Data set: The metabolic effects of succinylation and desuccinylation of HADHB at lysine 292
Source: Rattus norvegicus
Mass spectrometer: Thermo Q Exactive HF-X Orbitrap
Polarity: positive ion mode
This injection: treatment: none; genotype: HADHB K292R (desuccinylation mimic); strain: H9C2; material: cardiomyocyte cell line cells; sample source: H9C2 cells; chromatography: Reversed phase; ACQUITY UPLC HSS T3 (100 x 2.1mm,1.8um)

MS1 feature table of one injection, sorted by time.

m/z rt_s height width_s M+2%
612.1816 560 1.2e6 33 -
167.9817 560 1.1e6 14 -
132.0349 561 1.1e6 17 -
419.3163 561 1.1e6 12 -
84.0812 561 9.0e6 16 -
198.0167 561 9.4e5 5 -
154.0134 561 7.9e5 10 -
538.1629 562 1.1e6 18 -
82.0228 562 1.1e6 31 -
101.0711 563 1.1e6 5 -
113.0713 563 7.6e5 15 -
165.9943 564 3.8e6 32 -
155.0052 564 1.4e6 10 -
149.0159 564 9.9e5 17 -
199.0391 564 8.8e5 16 -
217.0102 564 7.5e5 11 -
186.0240 567 8.8e5 22 -
114.9641 567 7.9e5 8 -
136.1121 567 7.6e5 10 -
307.0831 567 7.9e5 7 -
128.1074 568 9.5e5 14 -
684.1982 568 9.4e5 14 -
98.9808 568 9.0e5 34 -
206.1468 568 8.2e5 8 -
185.1540 569 9.1e5 12 -
197.9860 569 8.5e5 16 -
129.9929 570 9.3e5 11 -
109.0184 570 8.6e5 8 -
207.9942 570 8.3e5 14 -
277.9708 571 8.9e5 5 -
91.0092 571 8.8e5 7 -
170.9611 571 8.4e5 10 -
149.0308 572 1.0e6 21 -
240.0304 572 8.9e5 8 -
109.9790 573 7.7e5 8 -
110.0317 573 1.0e6 6 -
263.0113 573 8.8e5 6 -
186.0444 573 8.8e5 12 -
144.0806 573 7.8e5 5 -
146.0530 574 9.4e5 16 -
